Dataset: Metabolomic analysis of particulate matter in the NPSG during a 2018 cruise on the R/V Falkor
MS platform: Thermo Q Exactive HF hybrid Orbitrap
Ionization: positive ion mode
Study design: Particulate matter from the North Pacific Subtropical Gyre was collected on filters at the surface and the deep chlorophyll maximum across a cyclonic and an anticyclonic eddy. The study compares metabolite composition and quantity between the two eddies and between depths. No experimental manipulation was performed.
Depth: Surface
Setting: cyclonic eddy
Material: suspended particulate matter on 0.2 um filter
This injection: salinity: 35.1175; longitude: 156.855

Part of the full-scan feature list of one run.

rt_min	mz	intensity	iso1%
13.24	163.968	7.5e4	-
13.24	223.097	6.2e4	-
13.24	98.069	5.7e4	-
13.24	716.835	5.4e4	-
13.26	609.863	1.9e5	40
13.26	177.948	1.7e5	-
13.26	683.831	1.7e5	37
13.26	702.855	1.5e5	-
13.26	395.950	1.4e5	-
13.26	249.020	1.3e5	-
13.26	310.953	1.3e5	-
13.26	498.862	1.3e5	-
13.26	134.025	1.3e5	-
13.26	815.853	1.2e5	-
13.26	254.962	1.2e5	-
13.26	713.888	1.1e5	-
13.26	551.873	1.1e5	-
13.26	260.150	1.0e5	-
13.26	279.961	1.0e5	-
13.26	354.925	1.0e5	-
13.26	250.026	1.0e5	-
13.26	472.879	1.0e5	-
13.26	699.808	8.9e4	-
13.26	235.951	8.8e4	-
13.26	220.971	8.0e4	-
13.26	152.107	7.6e4	-
13.26	364.014	7.3e4	-
13.26	535.507	6.4e4	-
13.26	800.822	5.8e4	-
13.26	657.830	5.6e4	-
13.26	253.949	5.0e4	-
13.27	461.928	1.8e5	-
13.27	220.024	1.5e5	-
13.27	367.971	9.8e4	-
13.27	880.488	6.6e4	88
13.27	205.998	6.2e4	-
13.27	311.185	5.2e4	-
13.29	252.977	2.2e5	-
13.29	824.988	1.6e5	-
13.29	241.004	1.1e5	-
13.29	91.543	1.0e5	-
13.29	625.840	1.0e5	-
13.29	597.959	7.5e4	-
13.29	537.893	6.9e4	-
13.29	115.123	6.1e4	-
13.29	705.800	6.0e4	-
13.29	153.074	6.0e4	-
13.29	712.952	5.9e4	-
13.29	274.274	5.9e4	-
13.29	143.070	4.6e4	-
13.30	394.955	1.5e5	-
13.30	814.902	1.2e5	-
13.30	650.501	1.0e5	-
13.30	198.040	9.6e4	-
13.30	826.885	8.7e4	-
13.30	374.932	7.4e4	-
13.30	335.964	5.6e4	-
13.32	368.958	1.2e5	-
13.32	262.034	1.1e5	-
13.32	209.117	1.1e5	-
13.32	247.025	1.1e5	-
13.32	253.144	1.1e5	-
13.32	241.107	6.2e4	-
13.32	147.117	6.0e4	-
13.33	199.097	1.4e5	-
13.33	295.987	1.2e5	-
13.33	95.546	1.0e5	-
13.33	482.966	7.0e4	-
13.35	462.929	7.5e4	-
13.36	122.547	1.7e5	-
13.36	251.985	1.2e5	-
13.36	267.159	8.5e4	-
13.36	178.997	8.5e4	-
13.36	253.965	8.0e4	-
13.36	121.065	5.6e4	-
13.38	235.938	7.3e4	-
13.39	163.112	6.8e4	-
13.39	223.023	4.7e4	-
13.41	299.149	5.0e4	-
13.42	112.076	2.2e5	-
13.42	340.945	1.4e5	-
13.42	205.994	7.5e4	-
13.42	404.987	6.8e4	-
13.45	225.112	1.1e5	-
13.45	261.997	7.9e4	-
13.47	255.123	8.3e4	-
13.47	463.926	8.1e4	-
13.47	95.061	6.8e4	-
13.47	341.196	6.5e4	-
13.47	262.985	4.7e4	-
13.48	423.899	1.1e5	-
13.48	213.149	9.3e4	-
13.48	206.991	7.0e4	-
13.48	91.030	6.4e4	-
13.48	130.050	6.1e4	-
13.48	163.075	5.1e4	-
13.50	139.123	1.0e5	-
13.50	177.091	5.0e4	-
13.50	174.113	4.9e4	-
13.50	274.274	4.9e4	-
